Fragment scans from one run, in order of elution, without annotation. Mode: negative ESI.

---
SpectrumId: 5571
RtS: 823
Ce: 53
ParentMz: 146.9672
peakList:
  61.9884: 100

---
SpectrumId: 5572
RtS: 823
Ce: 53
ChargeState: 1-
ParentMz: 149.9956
peakList:
  63.0511: 70
  77.8968: 71
  91.9921: 74
  137.9968: 85
  149.9958: 100

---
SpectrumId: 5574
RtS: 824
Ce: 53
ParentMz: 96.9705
peakList:
  78.9594: 100
  79.9581: 6
  96.9705: 7

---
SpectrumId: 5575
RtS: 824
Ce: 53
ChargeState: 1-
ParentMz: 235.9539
peakList:
  53.0166: 3
  55.4882: 3
  58.3050: 3
  61.9883: 100
  63.4259: 3
  85.3323: 4
  91.9895: 4
  205.3286: 4

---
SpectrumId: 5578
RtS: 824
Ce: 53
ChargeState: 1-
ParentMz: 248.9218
peakList:
  61.9884: 29
  91.9887: 46
  91.9937: 41
  99.9266: 100
  238.8375: 27

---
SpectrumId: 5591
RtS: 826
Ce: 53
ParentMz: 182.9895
peakList:
  68.9958: 100
  112.9871: 26

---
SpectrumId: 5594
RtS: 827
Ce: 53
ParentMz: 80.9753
peakList:
  53.1785: 77
  59.2781: 81
  62.8697: 100

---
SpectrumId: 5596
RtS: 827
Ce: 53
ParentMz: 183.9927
peakList:
  68.9958: 100
  69.9992: 44
  91.9916: 15
  112.9876: 8
  113.9900: 17

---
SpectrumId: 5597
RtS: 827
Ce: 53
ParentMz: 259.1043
peakList:
  51.9274: 51
  91.9903: 100
  108.0680: 52
  196.8219: 68
  225.0365: 58

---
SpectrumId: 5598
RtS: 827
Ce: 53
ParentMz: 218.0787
peakList:
  71.0138: 38
  74.0249: 59
  91.9899: 100
  96.0472: 36
  113.0371: 75
  206.1999: 37
  218.0793: 49

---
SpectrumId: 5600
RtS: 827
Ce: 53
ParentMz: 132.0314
peakList:
  75.4809: 33
  88.0411: 100
  91.9908: 56

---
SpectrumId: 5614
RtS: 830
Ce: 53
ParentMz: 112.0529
peakList:
  52.4013: 3
  68.9958: 4
  81.0708: 3
  102.2686: 3
  112.0531: 100

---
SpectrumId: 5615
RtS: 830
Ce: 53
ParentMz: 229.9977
peakList:
  68.9959: 100
  69.9993: 38
  91.9901: 9
  112.9869: 13
  113.9905: 21
  197.8144: 7

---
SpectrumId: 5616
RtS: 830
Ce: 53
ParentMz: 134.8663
peakList:
  65.0146: 40
  66.0099: 9
  75.0093: 11
  89.0253: 21
  91.9919: 15
  92.0263: 89
  134.8668: 100

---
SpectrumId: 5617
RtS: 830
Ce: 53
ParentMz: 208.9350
peakList:
  54.5955: 61
  62.9617: 74
  68.9958: 100
  77.1135: 58
  99.6605: 80
  104.3351: 71
  116.9558: 71
  173.4758: 68
  182.7651: 71
  190.3951: 76

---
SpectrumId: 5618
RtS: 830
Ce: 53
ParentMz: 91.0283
peakList:
  65.9057: 81
  69.0240: 85
  72.9932: 100

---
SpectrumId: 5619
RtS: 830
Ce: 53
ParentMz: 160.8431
peakList:
  55.0527: 42
  131.0476: 50
  140.8482: 45
  160.8433: 100

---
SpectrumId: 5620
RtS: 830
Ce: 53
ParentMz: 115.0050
peakList:
  60.1076: 43
  63.2915: 47
  77.6968: 55
  91.9899: 100

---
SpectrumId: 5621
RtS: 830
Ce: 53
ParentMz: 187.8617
peakList:
  61.9883: 100
  79.9857: 17
  87.9182: 18
  91.9916: 26
  141.8695: 44
  159.8799: 39

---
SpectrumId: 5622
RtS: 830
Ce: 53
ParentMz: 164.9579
peakList:
  52.0502: 8
  75.0088: 14
  78.9594: 100
  96.9706: 18

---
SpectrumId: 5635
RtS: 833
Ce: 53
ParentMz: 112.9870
peakList:
  68.9959: 100
  112.9871: 5

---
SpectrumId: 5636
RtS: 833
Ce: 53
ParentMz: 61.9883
peakList:
  61.9883: 100

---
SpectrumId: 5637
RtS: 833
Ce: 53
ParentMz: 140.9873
peakList:
  54.6536: 72
  58.5835: 79
  68.9958: 97
  78.5700: 100
  83.2867: 93
  83.8319: 79
  120.6484: 83
  122.8519: 72

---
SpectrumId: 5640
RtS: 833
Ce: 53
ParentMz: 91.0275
peakList:
  56.1713: 86
  59.7035: 95
  63.4944: 100

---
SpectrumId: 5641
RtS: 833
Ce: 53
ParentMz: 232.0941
peakList:
  61.9144: 7
  65.9691: 7
  73.0410: 46
  91.9919: 19
  99.9269: 100
  115.9219: 17
  140.0840: 12
  162.8086: 9
  187.9417: 15
  202.1405: 8
  210.1019: 9
  232.0947: 14

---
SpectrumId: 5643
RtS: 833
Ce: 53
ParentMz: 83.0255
peakList:
  51.1832: 13
  53.1580: 10
  69.2471: 14
  83.0256: 100

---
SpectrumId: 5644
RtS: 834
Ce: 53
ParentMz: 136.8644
peakList:
  91.9921: 21
  93.0353: 46
  93.0468: 20
  136.8644: 100

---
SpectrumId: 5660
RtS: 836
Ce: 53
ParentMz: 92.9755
peakList:
  65.0147: 100
  65.9980: 51
  71.7619: 50

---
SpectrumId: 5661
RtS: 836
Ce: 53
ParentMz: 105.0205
peakList:
  51.0818: 14
  59.0138: 100
  75.5542: 13
  91.9931: 17
  96.5313: 13

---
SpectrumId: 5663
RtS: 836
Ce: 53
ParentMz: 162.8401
peakList:
  58.2524: 54
  58.7615: 54
  68.3550: 69
  86.6950: 68
  162.8400: 100

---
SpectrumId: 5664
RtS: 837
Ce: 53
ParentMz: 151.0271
peakList:
  75.5879: 66
  91.9903: 89
  105.7981: 72
  127.6500: 75
  151.0274: 100

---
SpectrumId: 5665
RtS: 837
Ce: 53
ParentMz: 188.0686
peakList:
  61.9883: 100
  81.9799: 25
  91.9932: 27
  141.8696: 65
  159.8803: 51

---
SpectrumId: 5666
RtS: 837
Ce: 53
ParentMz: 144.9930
peakList:
  55.3230: 69
  69.1453: 82
  71.4253: 71
  80.9959: 100
  93.2908: 82
  99.5627: 76
  100.3372: 70
  109.3345: 77
  123.4250: 82

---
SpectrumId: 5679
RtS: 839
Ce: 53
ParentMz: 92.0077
peakList:
  55.5009: 76
  86.5158: 100

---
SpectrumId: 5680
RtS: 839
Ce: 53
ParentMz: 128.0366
peakList:
  58.5795: 20
  60.2582: 22
  64.0034: 25
  80.0283: 31
  83.2185: 25
  105.2410: 27
  128.0370: 100

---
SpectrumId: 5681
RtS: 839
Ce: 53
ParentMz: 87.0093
peakList:
  53.5823: 44
  56.0985: 38
  56.8386: 44
  59.2590: 39
  63.4025: 36
  66.9233: 37
  87.0093: 100

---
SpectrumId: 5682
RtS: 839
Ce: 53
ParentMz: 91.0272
peakList:
  71.1386: 90
  83.9506: 100

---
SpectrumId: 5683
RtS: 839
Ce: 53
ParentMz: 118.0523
peakList:
  66.0098: 29
  72.0090: 44
  74.0250: 81
  84.9577: 29
  91.9904: 100

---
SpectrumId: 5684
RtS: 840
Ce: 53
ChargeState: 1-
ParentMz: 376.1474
peakList:
  70.0576: 45
  88.0412: 67
  91.9899: 100
  91.9949: 56
  101.0731: 63
  336.8754: 60
  376.1501: 93

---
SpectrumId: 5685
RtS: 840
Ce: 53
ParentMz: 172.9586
peakList:
  76.9707: 35
  91.9901: 17
  154.9485: 100
  172.9589: 11

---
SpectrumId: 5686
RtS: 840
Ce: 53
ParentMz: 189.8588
peakList:
  60.9614: 17
  61.9884: 100
  91.9772: 19
  107.0855: 20
  143.8664: 67
  161.8773: 38
  185.1654: 20

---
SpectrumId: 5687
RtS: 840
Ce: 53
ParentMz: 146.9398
peakList:
  61.9883: 100

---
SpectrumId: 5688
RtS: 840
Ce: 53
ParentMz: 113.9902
peakList:
  55.3841: 26
  62.5031: 28
  64.9236: 33
  67.8564: 31
  68.9958: 100
  69.9993: 86
  70.2652: 29
  71.5766: 28

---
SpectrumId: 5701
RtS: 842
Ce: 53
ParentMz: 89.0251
peakList:
  71.0140: 3
  83.9093: 2
  87.0096: 2
  89.0251: 100

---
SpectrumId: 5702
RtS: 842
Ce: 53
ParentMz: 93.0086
peakList:
  65.0145: 80
  93.0103: 100

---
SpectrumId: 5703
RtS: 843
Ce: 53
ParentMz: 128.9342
peakList:
  60.1612: 9
  63.6692: 8
  63.7605: 11
  83.3757: 9
  84.9438: 100

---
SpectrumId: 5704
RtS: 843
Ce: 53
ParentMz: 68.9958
peakList:
  63.1708: 100
  64.5395: 97

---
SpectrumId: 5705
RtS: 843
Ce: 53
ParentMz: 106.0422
peakList:
  57.9241: 83
  85.8781: 96
  93.8659: 100

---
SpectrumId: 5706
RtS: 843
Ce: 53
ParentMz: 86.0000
peakList:
  52.3835: 11
  53.8348: 13
  57.1653: 12
  60.0806: 12
  63.1552: 13
  81.7820: 14
  83.0144: 13
  86.0003: 100

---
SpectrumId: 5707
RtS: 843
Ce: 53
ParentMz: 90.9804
peakList:
  50.8208: 68
  53.1741: 70
  66.1332: 86
  68.2784: 81
  78.5787: 84
  82.9798: 100
  88.0875: 78

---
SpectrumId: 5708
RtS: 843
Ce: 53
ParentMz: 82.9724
peakList:
  61.9741: 100

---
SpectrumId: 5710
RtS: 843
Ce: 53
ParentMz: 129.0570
peakList:
  56.1670: 10
  64.5053: 9
  66.6080: 9
  84.9437: 100
  91.9894: 12
  92.8808: 10
  97.5733: 10
  125.5422: 10

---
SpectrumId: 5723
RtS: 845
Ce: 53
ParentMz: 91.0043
peakList:
  51.6936: 100
  61.2409: 97
  67.8728: 99
  73.3459: 100
  77.6086: 99

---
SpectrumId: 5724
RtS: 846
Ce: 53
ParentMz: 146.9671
peakList:
  61.9883: 100

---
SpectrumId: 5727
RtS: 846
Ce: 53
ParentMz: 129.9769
peakList:
  52.8735: 3
  61.9883: 100
  68.3897: 3
  74.5636: 4
  81.9239: 4
  87.4240: 4
  111.0796: 4

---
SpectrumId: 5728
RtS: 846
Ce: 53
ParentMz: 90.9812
peakList:
  60.3108: 98
  71.4859: 81
  72.9932: 100
  73.8949: 86
  79.2062: 95

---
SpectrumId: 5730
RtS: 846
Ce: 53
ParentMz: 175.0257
peakList:
  68.0296: 39
  73.9564: 40
  87.0095: 100
  107.0743: 42
  142.1262: 44

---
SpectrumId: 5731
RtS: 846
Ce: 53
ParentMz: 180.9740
peakList:
  58.8583: 55
  60.3586: 54
  67.4005: 53
  70.0970: 65
  73.6661: 72
  83.3346: 57
  86.7023: 100
  106.4223: 60
  112.0454: 66
  114.1688: 64
  118.4667: 69
  124.4204: 66
  149.4736: 71

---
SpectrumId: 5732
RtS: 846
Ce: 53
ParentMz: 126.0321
peakList:
  50.9394: 79
  51.1895: 94
  54.0012: 82
  65.9986: 93
  77.4032: 100
  82.2370: 90
  94.6298: 93
  95.7533: 93

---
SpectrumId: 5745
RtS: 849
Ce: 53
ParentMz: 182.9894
peakList:
  68.9958: 100
  112.9871: 26

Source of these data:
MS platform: Thermo Q Exactive Orbitrap
This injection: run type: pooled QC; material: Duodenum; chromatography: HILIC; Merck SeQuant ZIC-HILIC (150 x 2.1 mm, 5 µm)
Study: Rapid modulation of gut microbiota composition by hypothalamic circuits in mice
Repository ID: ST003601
